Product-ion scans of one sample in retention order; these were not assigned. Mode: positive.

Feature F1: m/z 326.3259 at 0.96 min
(285.2769,100)|(303.2919,22)|(267.2689,18)|(268.2689,17)|(173.1515,13)|(286.2817,11)|(109.1031,9)|(217.0839,8)|(267.3007,8)|(303.3403,8)|(168.1792,8)|(171.1340,8)|(215.1898,8)|(216.2031,8)|(143.1036,7)|(149.1282,7)|(107.0815,7)|(140.1108,7)|(232.1409,7)|(261.0351,7)|(285.0944,7)|(287.2840,7)|(308.1132,7)|(201.1810,6)|(304.2917,6)

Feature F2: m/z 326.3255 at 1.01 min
(285.2785,100)|(286.2804,29)|(267.2674,15)|(303.2883,11)|(265.2447,8)|(268.2705,7)|(109.1010,5)|(151.0402,5)|(131.1059,5)|(249.2550,5)|(91.0503,4)|(111.1167,4)|(139.1090,4)|(103.0811,4)|(142.1657,4)

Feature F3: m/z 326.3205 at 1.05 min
(285.2789,100)|(303.2885,27)|(286.2819,19)|(267.2695,18)|(215.2011,9)|(109.0939,8)|(137.1311,8)|(132.0455,7)|(132.9999,7)|(241.2525,7)|(115.0784,7)|(149.1307,7)|(153.1244,7)|(265.2504,7)|(284.2682,7)|(104.0847,6)|(223.2065,6)|(249.2645,6)|(97.1046,6)|(198.7693,6)|(265.2763,6)|(111.1152,6)|(139.1114,6)|(304.2982,5)

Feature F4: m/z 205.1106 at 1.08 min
(188.0707,100)|(146.0600,28)|(144.0804,11)|(189.0743,11)|(118.0638,10)|(159.0905,7)|(115.0527,7)|(143.0719,6)|(117.0570,4)|(130.0638,4)

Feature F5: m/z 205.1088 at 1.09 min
(188.0705,100)|(146.0592,26)|(189.0727,13)|(115.0547,11)|(118.0643,11)|(117.0579,7)|(147.0608,6)|(159.0923,6)|(144.0803,5)|(143.0724,5)|(142.0650,5)|(130.0643,4)

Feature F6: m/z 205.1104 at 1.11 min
(188.0707,100)|(146.0596,28)|(189.0738,11)|(117.0570,7)|(159.0921,7)|(147.0631,6)|(144.0791,6)|(115.0538,5)|(143.0718,5)|(132.0799,4)

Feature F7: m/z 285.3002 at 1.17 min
(123.1181,100)|(247.2430,96)|(131.1062,83)|(283.1508,80)|(111.0818,78)|(265.2549,76)|(111.1163,74)|(103.0745,72)|(283.2646,65)|(139.1098,63)|(95.0857,59)|(97.0993,59)|(252.1154,59)|(167.1444,54)|(237.2027,54)|(125.1008,52)|(153.1259,50)|(191.0533,50)|(216.2031,50)|(129.0950,48)|(181.1251,48)|(109.1031,46)|(145.1239,46)|(185.1582,46)|(187.1640,46)|(193.1254,46)|(99.0835,43)|(121.0982,43)|(189.9420,43)|(209.1980,43)|(215.1971,43)|(115.0762,41)|(122.1011,41)|(157.1207,41)|(183.1160,41)|(159.1346,39)

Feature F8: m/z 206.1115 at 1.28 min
(188.0708,100)|(146.0599,45)|(159.0924,16)|(118.0654,14)|(117.0574,13)|(143.0724,13)|(189.0750,12)|(142.0634,11)|(115.0545,11)|(130.0644,7)|(144.0795,6)|(147.0610,6)|(91.0560,5)|(170.0583,4)

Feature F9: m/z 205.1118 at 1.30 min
(188.0708,100)|(146.0600,25)|(189.0731,12)|(144.0789,9)|(118.0643,9)|(143.0712,9)|(117.0573,8)|(159.0913,7)|(130.0645,6)|(115.0543,4)|(142.0658,4)

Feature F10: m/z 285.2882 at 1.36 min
(149.1348,100)|(187.1682,86)|(125.1004,63)|(113.1309,60)|(247.2404,58)|(96.0301,56)|(115.1189,56)|(117.0919,56)|(219.0333,56)|(283.1066,54)|(109.1010,51)|(139.1131,51)|(229.2255,49)|(251.1252,49)|(121.0992,46)|(178.9803,46)|(127.0695,44)|(195.1782,44)|(201.1815,44)|(245.1436,44)|(136.1208,42)|(159.1367,40)

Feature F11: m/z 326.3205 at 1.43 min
(285.2776,100)|(286.2813,36)|(267.2700,19)|(303.2923,12)|(97.1026,9)|(304.2915,9)|(215.2016,7)|(98.1044,7)|(195.0949,7)|(109.0989,6)|(137.1301,6)|(151.1404,6)|(125.1316,6)|(257.0291,6)|(267.1609,6)|(99.1132,6)|(174.1512,6)|(123.1151,5)|(265.2516,5)|(266.2648,5)|(284.7757,5)|(286.0890,5)|(309.1576,5)|(125.0938,5)|(181.1519,5)|(311.2516,5)|(103.0781,5)|(149.1359,5)|(173.1476,5)|(201.1831,4)

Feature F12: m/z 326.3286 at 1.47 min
(285.2789,100)|(303.2881,28)|(286.2826,23)|(267.2690,17)|(268.2715,13)|(209.1836,12)|(95.0843,11)|(109.1045,8)|(116.0701,6)|(137.1323,6)|(250.2595,6)|(301.0041,6)|(304.2978,6)|(143.0370,6)|(103.0770,6)|(115.0890,6)|(187.1690,6)|(211.9387,6)|(149.1112,6)|(284.8982,6)|(149.1317,5)|(192.1817,5)|(195.1754,5)|(201.1856,5)|(265.2471,5)|(285.9309,5)|(127.1053,5)|(151.1423,5)|(303.8184,5)|(269.2728,5)|(173.1569,4)|(139.1111,4)|(247.2414,4)|(261.9056,4)

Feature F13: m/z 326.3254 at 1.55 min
(285.2776,100)|(267.2682,28)|(286.2799,26)|(303.2930,17)|(268.2703,10)|(103.0750,10)|(249.2561,7)|(123.1151,7)|(282.1915,6)|(304.2887,6)|(107.0939,6)|(115.0741,6)|(219.1893,6)|(95.0846,6)|(117.0916,6)|(267.3138,6)|(126.0987,5)|(151.1429,5)|(238.9698,5)|(146.9753,5)|(173.1478,5)|(294.7660,5)|(309.1367,5)|(229.2205,4)|(265.2538,4)

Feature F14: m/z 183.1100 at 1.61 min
(165.0863,100)|(97.9679,76)|(159.9695,46)|(162.0078,42)|(113.9645,37)|(138.0990,36)|(155.1172,36)|(125.0960,34)|(141.9596,32)

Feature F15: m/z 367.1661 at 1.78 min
(365.1335,100)|(267.1544,7)|(315.0053,7)|(98.0787,6)|(183.0998,6)|(213.2112,6)|(365.2730,6)|(285.2818,5)

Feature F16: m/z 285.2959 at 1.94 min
(167.1416,100)|(117.0898,97)|(201.1848,94)|(149.1314,92)|(243.2310,92)|(131.1095,83)|(125.0969,78)|(115.0763,72)|(187.1703,72)|(215.2048,72)|(283.1442,72)|(243.9622,69)|(97.1007,64)|(153.1296,64)|(259.0956,61)|(93.0704,58)|(139.1078,58)|(171.1393,58)|(196.1767,58)|(221.1186,58)|(103.0751,56)|(107.0898,56)|(145.1252,56)|(150.1278,56)|(173.0170,56)|(185.1556,56)|(261.2409,56)|(109.1011,53)|(125.1294,53)|(127.0695,53)|(147.0766,53)|(163.1461,53)|(227.2118,53)|(268.2704,53)|(248.2462,50)|(225.0211,47)

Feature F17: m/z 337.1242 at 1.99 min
(335.1703,100)|(286.0219,46)|(257.2530,43)|(217.0459,39)|(199.0862,38)|(239.0743,38)|(316.6909,36)|(295.2031,33)|(249.0565,31)

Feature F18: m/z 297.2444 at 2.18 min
(149.1178,100)|(257.2475,48)|(117.0898,46)|(131.1064,30)|(275.2587,13)|(150.1214,13)|(258.2500,11)|(133.0811,9)|(239.2328,8)|(283.1779,8)|(254.9139,8)|(200.0664,6)|(109.1031,6)|(220.2119,6)|(263.1209,6)|(103.0747,5)|(159.1108,5)|(173.1478,5)|(223.0979,5)|(118.0923,5)|(221.0802,5)|(276.2632,5)|(132.0592,5)|(132.1069,5)|(137.1320,5)|(223.1454,5)|(151.1223,5)|(163.0724,5)|(168.0943,5)|(177.1180,5)|(183.0568,5)|(211.0887,5)|(219.2129,5)|(227.2087,5)|(93.0705,4)

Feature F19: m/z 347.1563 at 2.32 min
(185.0803,100)|(211.0764,33)|(153.0523,21)|(125.0594,17)|(110.0355,12)|(293.1199,11)|(139.0394,10)|(255.0822,8)|(312.1328,8)|(216.1126,7)|(240.1145,7)|(265.0835,7)|(319.1120,7)|(154.0261,6)|(155.0344,6)|(187.0913,6)|(115.0528,6)|(170.0590,6)|(212.0786,6)|(215.0877,6)|(329.2097,6)|(131.0536,6)|(147.0428,6)|(155.0518,6)|(165.0792,6)|(328.0779,6)|(209.0975,5)|(227.0711,5)|(119.0449,5)|(168.0556,5)|(186.0848,5)|(190.0764,5)|(225.0925,5)|(247.0712,5)|(251.1051,5)|(275.1091,5)

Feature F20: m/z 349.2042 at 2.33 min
(185.0798,100)|(211.0767,30)|(311.1274,22)|(251.1008,20)|(125.0580,16)|(186.0842,16)|(225.0897,14)|(95.0119,14)|(212.0768,13)|(293.1118,13)|(253.0839,12)|(143.0942,10)|(96.0496,9)|(127.0426,9)|(136.0762,9)|(253.0540,9)|(153.0702,9)|(187.0895,9)|(224.1147,9)|(274.0717,9)|(110.0390,8)|(165.0613,8)|(202.0568,8)|(131.0491,8)|(181.0423,8)|(181.0637,8)|(204.0995,8)|(214.0832,8)|(267.1044,8)|(154.0582,7)|(226.1013,7)|(233.1005,7)|(269.1177,7)|(322.0774,7)|(205.0607,7)|(294.1281,7)

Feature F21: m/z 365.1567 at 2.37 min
(363.1583,100)|(196.1739,74)|(147.0717,65)|(301.1457,59)|(335.8915,59)|(168.0659,56)|(207.1127,56)|(208.9968,56)

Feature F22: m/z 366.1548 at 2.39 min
(207.0669,100)|(119.0882,96)|(302.0916,96)|(93.0455,92)|(139.0468,87)|(281.1804,87)|(307.0916,87)|(152.0044,79)|(364.2171,62)

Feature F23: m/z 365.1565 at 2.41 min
(327.2286,100)|(298.1481,96)|(323.1701,92)|(243.1494,83)|(139.0484,79)|(247.0306,79)|(314.1170,79)

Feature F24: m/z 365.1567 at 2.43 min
(256.9974,100)|(141.9787,79)|(258.0311,79)|(266.9338,76)|(197.0996,72)|(159.0983,69)|(256.8381,69)|(193.0538,66)|(253.9626,66)

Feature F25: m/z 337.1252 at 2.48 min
(265.0563,100)|(330.1338,96)|(208.0925,88)|(335.0831,88)|(296.0988,85)|(120.0797,77)|(335.2214,77)|(151.0745,73)|(249.1112,73)|(331.2169,65)

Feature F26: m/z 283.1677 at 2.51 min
(281.1357,100)|(111.1162,80)|(181.1581,63)|(97.0713,61)|(265.1436,61)|(207.1041,46)|(129.0899,41)|(139.1127,41)|(223.0206,41)|(242.0746,41)|(251.0811,39)|(261.2568,39)|(205.2200,37)|(121.1013,36)|(155.0319,36)|(191.1138,36)|(193.1613,36)|(237.0557,36)|(133.9301,34)|(255.1074,34)|(105.0341,32)|(141.0939,32)|(149.1280,32)|(183.9806,32)|(196.0986,32)|(205.1972,32)|(236.0986,32)|(245.8476,32)|(252.1786,32)|(267.1830,31)|(187.0771,29)|(263.1284,29)|(281.2715,25)

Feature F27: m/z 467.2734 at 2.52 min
(374.7164,100)|(119.0491,74)|(143.0513,71)|(410.9516,65)|(286.1562,59)|(145.0437,56)|(282.1213,56)|(283.1173,56)|(409.1705,53)|(400.2718,41)

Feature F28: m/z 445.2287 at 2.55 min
(265.1415,100)|(266.1449,25)|(247.1320,23)|(443.2489,12)|(305.1053,11)|(133.0974,10)|(217.1219,9)|(143.0893,9)|(196.0958,9)|(204.9665,9)|(230.1549,8)|(267.1511,8)|(165.0975,8)|(169.1009,8)|(192.0686,8)|(301.0868,8)|(308.1515,8)|(355.1171,8)|(123.0431,7)|(135.0783,7)|(193.0839,7)|(230.1217,7)|(147.0823,7)|(167.1042,6)

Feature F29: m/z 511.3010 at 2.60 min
(315.1784,100)|(239.1420,96)|(316.1216,89)|(293.1299,86)|(295.1826,86)|(178.0586,82)|(120.0840,79)|(134.0913,79)|(193.0877,79)|(458.8718,79)|(112.0866,75)|(306.1031,75)|(120.0644,71)|(267.1566,71)|(282.1362,71)|(307.2032,71)|(485.2361,71)|(225.0592,68)|(328.1283,68)|(353.0934,68)|(358.0984,68)|(365.1456,68)|(491.2997,68)|(281.1323,54)|(337.0989,50)

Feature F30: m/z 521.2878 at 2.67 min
(281.0907,100)|(309.1299,100)|(207.0928,82)|(501.2775,82)|(518.6113,82)|(245.9538,73)|(284.1455,67)|(337.1134,64)|(392.1331,64)|(211.1018,58)|(227.0531,58)|(271.0488,58)|(322.9844,58)|(467.2101,58)|(519.1132,52)|(325.1423,42)

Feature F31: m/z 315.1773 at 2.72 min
(279.1378,100)|(149.0596,25)|(280.1396,24)|(211.0749,23)|(105.0334,22)|(237.0897,15)|(225.0892,13)|(223.0761,9)|(253.1223,9)|(130.0619,8)|(297.1480,7)|(103.0542,6)|(212.0734,6)|(115.0533,6)|(238.1056,6)|(199.0751,6)|(155.0840,5)|(241.0856,5)|(133.0630,5)|(150.0620,5)|(131.0474,5)|(188.0689,5)|(209.0571,5)|(281.1491,5)|(219.0820,4)|(298.1590,4)|(194.0706,4)

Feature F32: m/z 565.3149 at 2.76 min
(563.1397,100)|(343.1022,51)|(337.1151,46)|(563.2172,41)|(241.1168,38)|(137.0613,35)|(365.1300,35)|(110.0730,34)|(397.1727,34)|(181.0479,32)|(434.0678,32)|(505.1485,32)|(160.0275,31)|(336.1503,31)|(529.1592,31)|(221.1275,29)|(546.5135,29)|(269.1373,28)|(350.0515,28)|(397.1133,28)|(444.1958,28)|(467.1455,28)|(535.9955,28)|(535.4953,25)

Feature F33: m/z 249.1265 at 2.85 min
(115.0533,100)|(247.0912,83)|(187.0712,76)|(129.0673,72)|(231.1042,67)|(221.1155,65)|(128.0669,57)|(137.1124,54)|(131.0490,50)|(159.0770,50)|(146.0727,48)|(208.0321,48)|(125.1004,46)|(161.0931,46)|(188.0751,46)|(189.0497,46)|(191.1055,46)|(131.0854,43)|(135.0691,43)|(143.0465,43)|(169.0711,43)|(171.0507,43)|(190.1009,43)|(191.0780,43)|(199.0777,43)|(231.1755,43)|(232.1075,43)|(132.9930,41)|(157.0185,41)|(233.1142,35)

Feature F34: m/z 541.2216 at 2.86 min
(181.0496,100)|(343.1046,30)|(331.1542,17)|(223.1050,11)|(265.1066,11)|(480.9838,10)|(110.0333,10)|(332.1540,10)|(218.9979,9)|(325.0861,9)|(488.8774,9)|(498.5014,9)|(120.0599,9)|(279.9980,9)|(137.0635,9)|(211.0943,9)|(289.0909,9)|(227.0737,8)|(285.1124,8)|(119.0513,8)|(133.0686,8)|(180.0884,8)|(209.0771,8)|(221.0978,8)|(241.0600,8)|(109.0262,7)|(123.0387,7)|(178.0982,7)|(242.0653,7)|(308.1143,7)|(322.1841,7)|(508.1956,7)|(143.0441,7)|(155.0689,7)|(193.0646,7)|(199.1001,7)

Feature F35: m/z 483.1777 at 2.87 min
(181.0488,100)|(182.0546,30)|(153.0542,19)|(231.0655,18)|(177.0623,14)|(343.0998,13)|(151.0413,13)|(325.0887,13)|(307.1159,12)|(169.0459,12)|(199.0619,9)|(125.0597,9)|(481.2744,9)|(357.1957,8)|(137.0606,8)|(140.0470,8)|(152.0387,8)|(200.0615,8)|(203.0710,8)|(207.0714,8)|(274.0418,8)|(109.0283,7)|(125.0226,7)|(175.0469,7)|(369.0688,7)|(481.2176,7)|(183.0482,7)|(347.1780,7)|(451.0602,7)|(122.0395,6)|(174.9706,6)|(189.0443,6)|(208.0722,6)|(249.0730,6)|(284.0916,6)|(368.8741,6)

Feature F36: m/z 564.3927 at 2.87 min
(547.3334,100)|(133.0853,20)|(503.3033,12)|(459.2847,10)|(548.3386,10)|(309.1924,9)|(239.1602,8)|(265.1646,8)|(307.1577,8)|(441.2797,8)|(305.1400,7)|(177.1121,7)|(291.0739,7)|(371.2281,7)|(247.9343,6)|(409.1640,6)|(249.1116,5)|(283.1875,5)|(311.2550,5)|(338.1395,5)|(426.1961,5)|(251.1284,5)|(365.1985,5)|(394.0602,5)|(416.2502,5)|(548.4529,5)|(167.9370,5)|(303.1152,5)|(354.2185,5)|(175.0982,5)|(353.2267,4)|(337.0975,4)|(549.3387,4)

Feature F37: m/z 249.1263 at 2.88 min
(141.0679,100)|(187.0760,96)|(204.0791,60)|(189.0882,57)|(144.0531,56)|(115.0541,53)|(102.0461,49)|(91.0559,43)|(189.0409,38)|(131.0516,37)|(107.9432,35)|(142.0804,35)|(173.0613,35)|(209.0168,35)|(213.0602,35)|(103.0528,34)|(191.1439,34)|(213.1386,34)|(139.0538,32)|(140.0637,32)|(221.1198,32)|(116.0604,31)|(118.0404,31)|(205.0824,31)|(143.0417,29)|(153.0701,29)|(157.0609,29)|(169.0964,29)|(171.0481,29)|(193.0812,29)|(197.0072,29)|(233.1992,29)|(241.0228,29)|(113.1245,28)|(178.0611,28)|(190.0844,28)

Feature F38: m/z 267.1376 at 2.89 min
(249.1116,100)|(250.1144,28)|(265.1421,12)|(161.0600,12)|(158.0725,12)|(129.0702,11)|(141.0690,11)|(188.0805,10)|(157.0633,10)|(131.0842,9)|(218.0897,9)|(231.1026,8)|(116.0615,8)|(203.0714,8)|(191.0670,7)|(221.1303,7)|(133.0686,7)|(173.0620,6)|(210.0384,6)|(212.0660,6)|(128.0625,6)|(159.0831,6)|(143.0441,6)|(160.0492,6)|(163.0367,6)|(91.0559,5)|(109.1009,5)|(144.0589,5)|(178.0664,5)|(185.0905,5)|(220.1056,5)|(174.0635,5)|(200.1197,5)|(194.0881,5)|(232.1408,5)|(247.0866,5)

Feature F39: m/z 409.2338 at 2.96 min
(247.0855,100)|(265.0928,26)|(363.2059,17)|(149.0452,15)|(147.0319,14)|(113.0241,13)|(175.0614,13)|(248.0893,11)|(185.1152,11)|(219.0894,11)|(157.0537,10)|(193.0741,10)|(167.0624,9)|(131.0382,8)|(350.7217,8)|(139.0798,7)|(257.1027,7)|(220.0971,7)|(129.0179,7)|(201.0778,6)|(259.0830,6)|(407.1634,6)|(124.0820,6)|(130.0678,6)|(156.1108,6)|(265.0144,6)|(300.0946,6)|(266.1014,4)

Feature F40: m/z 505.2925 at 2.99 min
(211.1692,100)|(193.1595,31)|(135.1161,26)|(373.2196,18)|(119.0848,17)|(175.1500,16)|(212.1718,14)|(151.1478,10)|(95.0843,9)|(194.1616,9)|(503.1544,8)|(151.1087,7)|(182.1515,6)|(188.9542,6)|(133.0980,6)|(355.6796,6)|(105.0749,5)|(109.1000,5)|(121.1027,5)|(373.1059,5)|(107.0878,5)|(160.1105,5)|(267.1560,5)|(406.2218,5)|(123.1116,5)|(165.1584,5)|(265.0239,5)|(137.0984,5)|(307.1100,5)|(374.2317,4)

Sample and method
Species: Homo sapiens
MS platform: maXis
Material: skin swab
Data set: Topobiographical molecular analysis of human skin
